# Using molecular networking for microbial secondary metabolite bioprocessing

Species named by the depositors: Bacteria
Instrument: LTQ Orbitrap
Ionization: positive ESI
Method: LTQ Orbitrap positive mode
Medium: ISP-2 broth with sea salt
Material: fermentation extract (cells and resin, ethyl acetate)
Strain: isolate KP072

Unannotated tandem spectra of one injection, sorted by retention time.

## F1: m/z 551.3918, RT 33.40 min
#1 439.265/100
#2 327.140/25
#3 440.268/20

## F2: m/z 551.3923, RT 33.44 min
#1 439.265/100
#2 327.140/25
#3 440.268/19

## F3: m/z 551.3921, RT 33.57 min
#1 439.265/100
#2 327.141/26
#3 440.269/23

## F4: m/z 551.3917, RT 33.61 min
#1 439.265/100
#2 327.140/25
#3 440.268/22

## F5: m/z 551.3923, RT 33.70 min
#1 439.265/100
#2 327.140/23
#3 440.268/22

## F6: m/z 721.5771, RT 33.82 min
#1 397.274/100
#2 273.818/26
#3 204.261/20
#4 398.276/19
#5 645.313/6
#6 284.078/5
#7 264.103/4
#8 329.242/4

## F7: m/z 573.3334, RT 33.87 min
#1 331.108/100
#2 273.818/67
#3 345.123/54
#4 204.260/50
#5 211.090/15
#6 284.079/13
#7 204.175/11
#8 329.227/11
#9 252.064/10
#10 332.112/9
#11 264.103/8
#12 334.774/8
#13 448.117/8
#14 235.007/8
#15 199.165/7
#16 242.124/6
#17 179.131/6
#18 563.461/6

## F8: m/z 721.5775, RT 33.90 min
#1 397.274/100
#2 273.820/24
#3 204.260/19
#4 398.276/16
#5 645.279/7
#6 273.807/7
#7 204.176/5

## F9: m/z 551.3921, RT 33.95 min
#1 439.265/100
#2 327.140/22
#3 440.268/20
#4 273.818/10
#5 204.262/8

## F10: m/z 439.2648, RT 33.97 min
#1 327.140/100
#2 215.016/20
#3 273.818/16
#4 204.262/12
#5 328.143/10

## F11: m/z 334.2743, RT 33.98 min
#1 110.060/100
#2 273.817/65
#3 204.261/52
#4 284.077/14
#5 329.203/10
#6 204.176/9
#7 252.045/8
#8 265.961/8
#9 199.148/8
#10 313.992/7
#11 248.904/7
#12 240.828/7
#13 168.848/7
#14 145.856/7
#15 316.193/6
#16 84.006/6
#17 140.843/6
#18 188.092/6

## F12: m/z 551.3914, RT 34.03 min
#1 439.265/100
#2 327.140/24
#3 440.269/21
#4 273.817/12
#5 204.262/10

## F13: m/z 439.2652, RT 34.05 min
#1 327.140/100
#2 215.016/23
#3 328.144/10
#4 284.079/5
#5 273.818/4
#6 329.186/4

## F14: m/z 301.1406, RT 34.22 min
#1 189.016/100
#2 171.005/24
#3 273.818/21
#4 204.260/16
#5 284.077/5

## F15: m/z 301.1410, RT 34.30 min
#1 189.016/100
#2 171.005/28
#3 273.819/26
#4 264.103/5
#5 284.079/5
#6 207.026/4

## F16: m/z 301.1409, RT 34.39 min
#1 189.016/100
#2 273.818/37
#3 204.262/30
#4 171.005/23
#5 284.079/6
#6 264.105/5
#7 197.814/5

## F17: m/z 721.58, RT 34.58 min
#1 397.273/100
#2 273.818/25
#3 204.262/19
#4 398.276/14
#5 204.178/4
#6 284.078/4

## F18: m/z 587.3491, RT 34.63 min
#1 345.123/100
#2 204.263/16
#3 346.127/13
#4 273.818/6
#5 211.089/5
#6 284.076/5

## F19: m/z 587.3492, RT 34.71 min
#1 345.123/100
#2 273.818/15
#3 346.127/15
#4 211.090/9

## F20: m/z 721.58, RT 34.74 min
#1 397.273/100
#2 204.262/18
#3 398.276/15
#4 273.818/6
#5 645.258/6
#6 284.079/6
#7 272.288/4

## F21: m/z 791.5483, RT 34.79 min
#1 507.276/100
#2 791.547/36
#3 273.817/31
#4 508.280/21
#5 645.210/7
#6 703.494/7
#7 463.251/6
#8 284.078/6
#9 252.035/5
#10 264.103/5
#11 651.972/5
#12 329.190/5
#13 448.065/4

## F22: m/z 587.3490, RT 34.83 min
#1 345.123/100
#2 273.818/49
#3 346.127/16
#4 448.074/9
#5 284.077/8
#6 329.198/7
#7 204.181/6
#8 252.043/6
#9 541.729/5
#10 575.875/5
#11 453.808/5
#12 199.144/5
#13 270.308/5
#14 373.190/5
#15 472.281/5
#16 220.189/5
#17 380.439/4
#18 442.422/4

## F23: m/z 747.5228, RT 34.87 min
#1 463.250/100
#2 747.520/30
#3 273.817/29
#4 464.253/21
#5 204.262/21
#6 419.224/9
#7 659.469/8
#8 645.222/7
#9 284.077/5
#10 252.039/5
#11 329.195/4

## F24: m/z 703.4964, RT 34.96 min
#1 419.223/100
#2 273.817/31
#3 204.261/23
#4 703.493/21
#5 420.227/14
#6 615.440/8
#7 645.249/7
#8 284.077/7
#9 329.209/6
#10 252.050/5
#11 199.150/5
#12 392.237/4
#13 375.200/4

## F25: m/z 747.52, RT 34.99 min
#1 463.250/100
#2 273.818/55
#3 204.261/42
#4 747.521/26
#5 464.253/20
#6 645.233/10
#7 419.222/10
#8 392.234/10
#9 284.077/9
#10 252.045/9
#11 199.147/9
#12 204.176/9
#13 659.465/8
#14 680.816/6
#15 634.280/6
#16 361.696/6
#17 212.026/6
#18 429.375/6

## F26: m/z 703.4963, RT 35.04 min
#1 419.223/100
#2 273.817/33
#3 703.493/31
#4 420.228/15
#5 615.444/12
#6 645.249/8
#7 375.200/7
#8 264.103/6
#9 284.078/5
#10 329.209/5
#11 448.091/5
#12 392.239/5
#13 204.179/4
#14 418.363/4
#15 252.051/4

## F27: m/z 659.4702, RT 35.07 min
#1 375.198/100
#2 273.817/30
#3 204.262/23
#4 376.202/16
#5 659.468/11
#6 571.417/9
#7 645.260/6
#8 284.078/5
#9 252.054/5
#10 651.862/5
#11 204.177/4
#12 329.216/4

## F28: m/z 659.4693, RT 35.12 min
#1 375.198/100
#2 659.469/14
#3 376.201/13
#4 645.242/9
#5 571.414/8
#6 331.171/7
#7 273.817/7
#8 273.052/6
#9 284.077/5

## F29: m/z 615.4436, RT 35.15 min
#1 331.171/100
#2 204.262/45
#3 272.340/16
#4 332.174/15
#5 284.076/12
#6 615.441/11
#7 273.817/10
#8 204.177/10
#9 329.198/9
#10 252.043/9
#11 272.288/8
#12 527.388/8
#13 272.322/8
#14 272.085/8
#15 272.767/7
#16 272.814/7
#17 272.879/7
#18 271.862/6

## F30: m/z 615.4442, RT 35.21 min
#1 331.172/100
#2 273.817/43
#3 204.261/33
#4 332.176/12
#5 284.078/9
#6 329.200/7
#7 264.103/7
#8 448.074/7
#9 527.393/6
#10 252.042/6
#11 448.213/5
#12 615.441/5
#13 271.114/5
#14 278.257/4
#15 517.372/4
#16 545.334/4
#17 348.908/4
#18 215.176/4

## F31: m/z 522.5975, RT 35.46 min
#1 298.346/100
#2 270.315/80
#3 273.817/39
#4 204.262/27
#5 463.302/15
#6 299.350/13
#7 505.408/12
#8 271.318/10
#9 448.087/8
#10 252.050/7
#11 199.150/6
#12 284.077/6
#13 264.104/5
#14 329.210/5
#15 204.176/5
#16 365.264/5
#17 296.332/5
#18 295.812/4

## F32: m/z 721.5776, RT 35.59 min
#1 397.273/100
#2 273.818/19
#3 398.277/15
#4 645.240/4

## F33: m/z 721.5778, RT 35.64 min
#1 397.274/100
#2 204.262/17
#3 398.277/15
#4 273.824/7
#5 273.810/6

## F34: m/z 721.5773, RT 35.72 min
#1 397.273/100
#2 273.817/16
#3 398.276/16
#4 204.261/14
#5 645.197/4

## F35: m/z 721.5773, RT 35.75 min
#1 397.273/100
#2 398.277/19
#3 273.818/4

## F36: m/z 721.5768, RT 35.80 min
#1 397.273/100
#2 398.277/18
#3 273.817/16

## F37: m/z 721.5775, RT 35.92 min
#1 397.273/100
#2 398.277/22
#3 273.817/18
#4 204.262/14
#5 645.232/4

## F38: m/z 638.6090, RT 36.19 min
#1 311.293/100
#2 283.262/82
#3 273.817/35
#4 312.297/16
#5 284.266/11
#6 284.077/7
#7 204.178/6
#8 329.168/5
#9 448.034/5
#10 264.104/5
#11 592.784/4

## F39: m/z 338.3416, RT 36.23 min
#1 321.314/100
#2 303.304/63
#3 273.818/23
#4 204.262/19
#5 322.318/13
#6 304.307/6
#7 240.231/6
#8 284.079/5
#9 226.216/5
#10 212.201/5
#11 254.247/5
#12 282.279/5
#13 329.194/5

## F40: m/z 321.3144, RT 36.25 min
#1 303.304/100
#2 273.818/63
#3 199.144/12
#4 204.258/11
#5 284.077/8
#6 204.183/8
#7 304.312/7
#8 308.117/7
#9 118.895/7
#10 244.752/7
#11 284.009/6
#12 92.021/6
#13 94.006/6
#14 264.103/6
#15 159.103/6
#16 97.938/6
#17 271.873/6
#18 155.983/5

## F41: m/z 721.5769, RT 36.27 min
#1 397.274/100
#2 398.277/15
#3 273.817/7
#4 645.231/6

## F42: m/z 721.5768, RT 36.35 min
#1 397.273/100
#2 273.818/19
#3 204.262/14
#4 398.277/14
#5 284.077/5

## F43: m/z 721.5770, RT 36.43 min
#1 397.273/100
#2 273.817/21
#3 398.277/18
#4 204.262/15
#5 645.230/6
#6 448.076/4

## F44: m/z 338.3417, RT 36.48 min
#1 321.314/100
#2 303.303/67
#3 322.317/28
#4 273.817/20
#5 204.262/16
#6 304.307/15
#7 240.231/7
#8 268.263/6
#9 254.247/6
#10 226.216/4

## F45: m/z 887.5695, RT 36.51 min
#1 645.343/100
#2 646.347/25
#3 273.817/11

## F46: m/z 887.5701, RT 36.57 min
#1 645.343/100
#2 646.347/28
#3 273.817/12

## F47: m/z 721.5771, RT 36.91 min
#1 397.273/100
#2 398.276/18
#3 273.817/18
#4 645.247/5
#5 284.077/4

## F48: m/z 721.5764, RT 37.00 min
#1 397.273/100
#2 273.817/20
#3 398.276/15
#4 645.238/4

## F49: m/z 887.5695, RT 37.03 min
#1 645.344/100
#2 646.347/25
#3 273.818/13

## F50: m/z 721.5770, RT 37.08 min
#1 397.274/100
#2 273.818/18
#3 398.277/17
#4 645.261/5

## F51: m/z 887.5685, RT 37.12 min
#1 645.344/100
#2 646.347/23
#3 273.818/16

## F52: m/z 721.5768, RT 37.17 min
#1 397.273/100
#2 273.817/17
#3 398.276/16
#4 645.237/4

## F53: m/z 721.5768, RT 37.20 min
#1 397.273/100
#2 398.276/21
#3 273.817/16

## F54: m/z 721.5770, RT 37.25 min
#1 397.273/100
#2 398.276/16
#3 273.817/16
#4 645.244/4

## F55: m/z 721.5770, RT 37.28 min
#1 397.273/100
#2 398.276/20
#3 204.261/13
#4 273.818/4

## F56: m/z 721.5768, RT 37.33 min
#1 397.273/100
#2 398.277/21
#3 273.816/5

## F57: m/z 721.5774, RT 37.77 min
#1 397.274/100
#2 273.818/49
#3 398.277/20
#4 645.286/12
#5 204.181/7
#6 448.119/7
#7 329.230/7
#8 284.078/6
#9 559.041/6
#10 265.721/6
#11 441.492/6
#12 264.104/6
#13 199.165/6
#14 625.368/5
#15 572.068/5
#16 614.664/5
#17 458.181/5
#18 261.935/5

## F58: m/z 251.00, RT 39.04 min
#1 174.992/100
#2 98.984/72

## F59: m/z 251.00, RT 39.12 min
#1 174.992/100
#2 98.984/73
#3 204.261/19
#4 204.176/4

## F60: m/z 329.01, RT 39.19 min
#1 252.997/100
#2 251.000/54
#3 174.992/35
#4 176.989/15
#5 98.984/11
#6 204.262/8
#7 252.003/7
